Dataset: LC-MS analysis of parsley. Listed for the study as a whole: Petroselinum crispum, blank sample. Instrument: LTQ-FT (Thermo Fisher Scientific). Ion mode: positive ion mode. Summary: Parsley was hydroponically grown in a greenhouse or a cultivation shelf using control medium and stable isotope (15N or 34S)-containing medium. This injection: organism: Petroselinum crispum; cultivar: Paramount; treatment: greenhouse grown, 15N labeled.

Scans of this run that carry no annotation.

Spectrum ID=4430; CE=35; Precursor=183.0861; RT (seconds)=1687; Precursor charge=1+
mz  abundance
128.9136  0.099
141.9244  0.070
146.9794  0.527
165.0300  1.000
$$$$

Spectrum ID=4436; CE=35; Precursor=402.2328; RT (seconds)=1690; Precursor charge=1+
mz  abundance
195.0464  1.000
$$$$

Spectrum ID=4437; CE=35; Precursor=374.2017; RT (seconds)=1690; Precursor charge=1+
mz  abundance
195.0641  1.000
356.8100  0.310
$$$$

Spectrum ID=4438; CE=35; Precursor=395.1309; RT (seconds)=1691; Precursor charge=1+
mz  abundance
158.0162  0.049
161.1470  0.067
173.1501  0.317
178.9438  0.102
181.0741  0.073
188.9621  0.050
197.0752  0.046
231.0371  0.163
233.1564  0.492
253.0272  0.112
263.1620  0.145
265.3192  0.043
277.1910  0.387
288.2332  0.082
289.0465  0.149
297.2873  0.071
305.1684  0.041
305.8396  0.044
311.1005  0.152
312.2173  0.041
314.2733  0.098
323.0855  0.116
329.1486  0.078
335.1937  0.086
340.9932  0.111
350.2569  0.105
351.1315  0.454
356.2088  0.113
358.0191  0.081
359.0667  0.268
359.6990  0.045
360.4453  0.073
376.0816  0.268
377.1928  1.000
$$$$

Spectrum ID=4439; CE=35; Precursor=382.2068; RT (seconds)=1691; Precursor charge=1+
mz  abundance
167.0529  0.154
217.0034  0.045
234.0976  0.219
235.0676  0.213
252.0426  1.000
253.0408  0.451
265.9944  0.049
292.7914  0.141
306.2047  0.047
307.1355  0.049
337.3523  0.042
347.3139  0.043
364.1544  0.141
365.0008  0.042
$$$$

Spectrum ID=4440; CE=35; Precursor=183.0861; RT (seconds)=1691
mz  abundance
129.0052  0.112
141.9946  0.071
147.0087  0.568
165.0018  1.000
$$$$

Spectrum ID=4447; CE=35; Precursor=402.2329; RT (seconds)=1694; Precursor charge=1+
mz  abundance
195.0547  1.000
$$$$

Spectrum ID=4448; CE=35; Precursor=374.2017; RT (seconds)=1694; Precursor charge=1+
mz  abundance
195.0553  1.000
356.9020  0.269
$$$$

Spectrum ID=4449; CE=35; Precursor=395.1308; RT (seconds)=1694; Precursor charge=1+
mz  abundance
114.9532  0.138
133.1215  0.063
148.8417  0.053
164.9821  0.233
173.0121  0.168
216.0118  0.058
219.2721  0.052
230.8819  0.251
232.1335  0.151
233.1245  0.787
247.1357  0.176
249.2412  0.052
253.1868  0.053
262.7878  0.058
265.0045  0.058
266.1459  0.063
271.0318  0.266
275.1797  0.042
277.1709  0.389
278.3277  0.058
280.9049  0.068
310.9843  0.133
315.0552  0.128
330.2000  0.097
330.8577  0.107
335.0208  0.196
348.2662  0.171
349.1780  0.084
350.0589  0.263
350.9879  0.084
359.2220  0.232
365.0268  0.107
377.3576  1.000
384.3629  0.139
$$$$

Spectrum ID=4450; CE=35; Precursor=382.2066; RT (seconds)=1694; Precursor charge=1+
mz  abundance
137.0838  0.056
148.9446  0.055
166.9795  0.193
217.1854  0.066
217.9662  0.097
219.2427  0.070
220.1922  0.075
234.1925  0.306
235.0484  0.182
252.0187  1.000
253.1256  0.342
292.8738  0.426
306.1475  0.173
311.0781  0.082
328.0940  0.045
329.2159  0.054
347.2108  0.059
350.7288  0.049
364.1388  0.526
365.0790  0.057
$$$$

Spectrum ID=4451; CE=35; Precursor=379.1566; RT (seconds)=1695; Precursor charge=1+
mz  abundance
217.0620  1.000
$$$$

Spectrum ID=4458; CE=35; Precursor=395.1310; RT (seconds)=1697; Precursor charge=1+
mz  abundance
215.9413  0.073
231.2529  0.063
233.1304  0.516
248.1755  0.060
255.2559  0.051
262.1378  0.057
264.8577  0.050
277.0747  0.258
282.0137  0.067
290.9838  0.099
310.8983  0.124
311.8748  0.055
319.2217  0.044
332.3751  0.072
340.8447  0.067
350.2645  0.109
351.1908  0.137
360.6859  0.049
366.3148  0.056
377.0711  1.000
386.1050  0.048
$$$$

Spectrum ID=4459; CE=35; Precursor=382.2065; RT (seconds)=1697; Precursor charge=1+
mz  abundance
137.0293  0.087
148.9992  0.187
163.1363  0.074
166.9354  0.892
217.0842  0.301
218.1959  0.077
218.9751  0.050
220.0395  0.229
234.0421  0.413
235.0786  0.148
252.0176  1.000
253.1756  0.457
255.2857  0.045
258.1486  0.102
265.9570  0.077
275.1662  0.044
292.9278  0.348
306.0055  0.164
316.6995  0.053
346.3076  0.261
364.1890  0.371
364.9348  0.070
373.2924  0.045
375.9456  0.083
$$$$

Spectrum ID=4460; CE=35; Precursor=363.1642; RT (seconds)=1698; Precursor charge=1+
mz  abundance
201.1014  0.321
299.2347  0.043
345.1098  1.000
$$$$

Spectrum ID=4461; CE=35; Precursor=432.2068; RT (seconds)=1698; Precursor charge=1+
mz  abundance
162.9185  0.074
168.1377  0.092
186.9941  0.068
195.1069  0.046
217.1150  0.087
240.8629  0.042
252.8210  1.000
270.2509  0.124
281.3286  0.167
283.2890  0.104
295.1514  0.051
297.1174  0.044
325.0700  0.067
387.0931  0.078
388.0341  0.045
397.3399  0.074
410.8032  0.044
414.4667  0.892
415.2526  0.358
$$$$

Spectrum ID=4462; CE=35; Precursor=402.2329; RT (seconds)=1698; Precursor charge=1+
mz  abundance
195.0130  1.000
196.0250  0.603
$$$$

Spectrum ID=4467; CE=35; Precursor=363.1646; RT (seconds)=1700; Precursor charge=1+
mz  abundance
201.1664  0.291
345.0771  1.000
$$$$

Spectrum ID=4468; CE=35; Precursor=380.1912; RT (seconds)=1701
mz  abundance
217.0744  0.800
218.1808  1.000
$$$$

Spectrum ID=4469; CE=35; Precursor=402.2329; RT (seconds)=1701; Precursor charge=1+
mz  abundance
195.0560  1.000
196.0365  0.584
$$$$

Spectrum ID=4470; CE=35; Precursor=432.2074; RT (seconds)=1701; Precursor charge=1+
mz  abundance
167.1251  0.042
168.1131  0.050
252.0853  0.081
253.0155  0.445
270.2733  0.074
281.7075  0.190
282.7508  1.000
297.9967  0.046
328.3504  0.052
386.1423  0.041
387.0770  0.050
408.1309  0.053
413.2694  0.150
414.3268  0.344
415.0948  0.210
$$$$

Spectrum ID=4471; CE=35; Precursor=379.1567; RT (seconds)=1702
mz  abundance
217.0749  1.000
$$$$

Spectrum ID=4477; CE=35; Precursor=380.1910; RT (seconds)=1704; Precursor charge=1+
mz  abundance
217.0424  0.677
218.1258  1.000
219.2354  0.075
$$$$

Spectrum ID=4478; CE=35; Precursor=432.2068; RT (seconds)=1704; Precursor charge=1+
mz  abundance
167.1098  0.059
168.1111  0.092
195.0247  0.053
252.9413  1.000
258.8942  0.058
269.2672  0.041
270.1693  0.062
276.2381  0.086
281.7555  0.375
294.2503  0.044
297.2992  0.050
334.3185  0.076
408.1233  0.116
411.1928  0.102
414.1732  0.513
414.9969  0.277
419.4726  0.047
420.0893  0.043
422.8223  0.081
$$$$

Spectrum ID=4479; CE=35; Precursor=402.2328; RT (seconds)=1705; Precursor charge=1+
mz  abundance
195.0726  1.000
196.0853  0.587
$$$$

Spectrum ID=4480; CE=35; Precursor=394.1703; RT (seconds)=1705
mz  abundance
179.1617  0.046
231.1380  0.774
232.0620  1.000
245.8342  0.076
254.0486  0.048
275.8919  0.084
301.9006  0.057
305.2639  0.053
334.0703  0.070
335.2636  0.055
336.1851  0.089
336.9992  0.080
356.0871  0.119
384.8968  0.073
$$$$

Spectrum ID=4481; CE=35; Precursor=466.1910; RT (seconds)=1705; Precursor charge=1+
mz  abundance
131.1694  0.062
154.8735  0.226
162.8882  0.076
185.1091  0.097
190.1007  0.142
202.7689  0.113
207.1069  0.111
212.1504  0.236
217.0277  0.141
228.1253  0.076
249.1889  0.329
261.3098  0.273
282.8834  0.111
286.3126  0.151
302.9606  0.146
304.1203  0.236
331.8868  0.083
334.0610  0.460
347.1376  0.199
347.9746  0.348
363.7756  0.274
371.8597  0.151
375.2226  0.218
376.3070  0.132
377.1560  0.107
400.3749  0.155
409.4072  0.094
418.2823  0.069
420.0170  0.566
420.9360  0.254
421.9649  0.269
430.9631  0.118
437.4262  0.158
447.5093  0.309
448.2189  1.000
457.2934  0.190
$$$$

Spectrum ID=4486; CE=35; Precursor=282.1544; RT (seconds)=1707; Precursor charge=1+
mz  abundance
101.0935  0.045
102.9458  0.139
135.9359  0.096
151.1890  0.242
151.9900  0.508
156.1050  0.112
165.0943  0.226
165.9879  0.068
169.8393  0.092
172.0240  0.045
177.2138  0.049
184.9287  0.099
196.1425  0.322
198.2323  0.087
208.2288  0.119
217.8907  0.197
219.1469  0.224
224.2583  0.122
226.2098  0.126
229.0389  0.438
235.7929  0.163
237.0780  0.187
238.1874  0.081
240.3026  0.075
244.7734  0.119
251.0187  0.082
252.1767  0.583
254.0957  0.330
258.1392  0.120
261.9029  0.651
264.2910  1.000
265.0626  0.397
266.0100  0.157
267.1608  0.407
271.0814  0.077
273.3109  0.098
$$$$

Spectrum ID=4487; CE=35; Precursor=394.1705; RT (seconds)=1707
mz  abundance
174.0012  0.117
197.2050  0.042
212.1192  0.072
231.1726  0.662
232.0926  1.000
232.9980  0.054
275.7175  0.065
329.3019  0.072
330.0245  0.140
336.2743  0.423
337.1960  0.081
350.1254  0.056
353.7884  0.061
355.8069  0.148
367.2640  0.106
$$$$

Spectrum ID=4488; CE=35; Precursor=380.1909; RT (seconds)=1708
mz  abundance
217.0717  0.859
218.1315  1.000
219.0345  0.067
371.0734  0.041
$$$$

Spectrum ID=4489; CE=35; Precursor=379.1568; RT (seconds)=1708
mz  abundance
217.0973  1.000
$$$$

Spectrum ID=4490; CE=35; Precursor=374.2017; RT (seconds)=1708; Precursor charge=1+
mz  abundance
195.1847  0.444
196.0826  0.413
199.2170  0.124
211.2140  0.047
213.1267  0.303
256.9357  0.085
267.3157  0.053
273.2794  0.061
277.2602  0.097
285.1292  0.122
289.2160  0.064
295.2380  0.122
312.8940  0.188
314.8144  0.063
315.8420  0.061
321.1852  0.083
329.3823  0.100
331.0786  0.117
333.2816  0.117
339.1898  0.251
357.1004  1.000
357.9920  0.069
364.9461  0.054
$$$$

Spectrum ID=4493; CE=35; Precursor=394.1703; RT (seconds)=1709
mz  abundance
127.0779  0.048
144.9880  0.052
163.1810  0.044
167.0956  0.052
173.0362  0.047
174.1171  0.052
204.0889  0.055
231.0590  1.000
232.1363  0.703
264.1984  0.055
284.0510  0.061
290.1222  0.065
291.2198  0.054
306.3522  0.060
317.9241  0.059
332.1435  0.068
333.9593  0.076
335.2111  0.270
336.3269  0.254
347.8826  0.128
350.1499  0.044
375.6840  0.077
382.0433  0.088
385.1722  0.056
$$$$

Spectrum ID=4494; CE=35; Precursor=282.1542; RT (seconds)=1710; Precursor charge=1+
mz  abundance
82.0028  0.044
120.0911  0.113
129.9512  0.090
133.1039  0.205
137.1138  0.054
137.9985  0.142
140.9521  0.044
148.0549  0.065
151.0485  0.417
152.0575  0.195
157.9764  0.090
165.1789  0.072
169.0201  0.050
169.9418  0.146
181.0490  0.188
185.8461  0.046
193.0972  0.147
196.0571  0.352
200.0873  0.123
208.1827  0.169
210.2683  0.070
218.0046  0.090
219.9583  0.179
229.1931  0.534
235.8712  0.109
236.8431  0.122
237.8870  0.271
247.2145  0.188
251.0955  0.142
252.0477  0.170
261.9085  0.331
264.2712  1.000
265.1420  0.256
266.2780  0.145
268.0406  0.049
272.9445  0.071
$$$$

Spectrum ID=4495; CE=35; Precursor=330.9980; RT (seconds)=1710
mz  abundance
159.0074  0.042
169.0918  0.165
183.0212  0.043
199.2024  0.040
241.0449  0.114
252.7920  0.091
255.0471  0.057
273.1483  0.066
285.1569  0.132
287.2239  0.071
289.2483  0.079
289.9009  1.000
295.0956  0.093
312.3320  0.684
313.2205  0.604
322.3110  0.057
$$$$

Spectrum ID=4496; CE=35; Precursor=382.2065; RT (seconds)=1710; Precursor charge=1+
mz  abundance
166.9881  0.060
202.8222  0.042
221.0938  0.393
233.1219  0.066
235.0538  0.752
253.1571  1.000
301.7427  0.149
307.1699  0.148
328.9571  0.090
337.3742  0.057
339.2702  0.044
365.1745  0.319
367.9730  0.083
373.7885  0.057
$$$$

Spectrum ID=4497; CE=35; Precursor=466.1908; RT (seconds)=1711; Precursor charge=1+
mz  abundance
132.9097  0.084
162.9349  0.135
166.8715  0.058
207.0475  0.091
215.2233  0.133
247.1909  0.061
260.8564  0.069
283.1547  0.065
291.0728  0.189
300.8588  0.112
304.1412  0.183
304.9191  0.071
316.8198  0.091
334.0289  0.145
336.2686  0.069
343.8883  0.065
346.3377  0.051
347.2132  0.071
348.0712  0.137
362.9028  0.167
370.1894  0.069
375.9189  0.169
379.8943  0.108
385.8479  0.065
394.9664  0.163
400.1377  0.223
400.9307  0.051
407.0065  0.111
411.7244  0.099
419.8158  0.150
422.0297  0.289
424.1694  0.055
430.1191  0.124
433.7168  0.073
448.2097  1.000
457.3835  0.249
$$$$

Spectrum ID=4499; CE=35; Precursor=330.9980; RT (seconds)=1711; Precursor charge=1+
mz  abundance
151.1589  0.054
169.1129  0.086
183.0406  0.048
240.9658  0.046
253.0411  0.078
284.9553  0.143
286.3382  0.044
289.8771  1.000
295.0797  0.053
312.2598  0.437
313.2438  0.270
$$$$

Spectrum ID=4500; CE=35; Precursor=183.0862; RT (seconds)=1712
mz  abundance
129.0202  0.103
141.8929  0.144
146.9352  0.517
164.9690  1.000
$$$$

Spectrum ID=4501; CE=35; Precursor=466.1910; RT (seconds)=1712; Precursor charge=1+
mz  abundance
215.1187  0.088
229.1776  0.087
269.0216  0.122
274.1199  0.171
284.9586  0.069
294.0567  0.097
304.0768  0.081
304.8936  0.158
324.6985  0.119
332.1207  0.152
333.1680  0.087
336.1485  0.157
346.0367  0.391
347.9539  0.512
356.0026  0.235
358.9080  0.200
363.0428  0.288
370.1168  0.112
372.0803  0.165
376.3367  0.166
377.3421  0.245
379.1253  0.273
379.9117  0.302
393.9083  0.119
399.8660  0.229
401.2069  0.329
412.4798  0.100
413.2958  0.171
419.2414  0.198
420.0053  0.163
421.1809  0.095
433.1350  0.177
434.0957  0.082
447.2295  0.127
448.2458  1.000
457.3286  0.533
$$$$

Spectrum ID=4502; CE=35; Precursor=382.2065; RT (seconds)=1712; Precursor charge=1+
mz  abundance
136.8692  0.073
138.1777  0.060
182.8893  0.080
203.1071  0.042
212.1200  0.069
221.1721  0.496
235.0881  0.575
253.1162  1.000
254.1727  0.089
260.9881  0.045
285.0681  0.045
293.0820  0.042
307.2433  0.101
322.3352  0.048
329.0090  0.092
339.1436  0.047
347.0893  0.059
354.8052  0.046
365.0938  0.590
$$$$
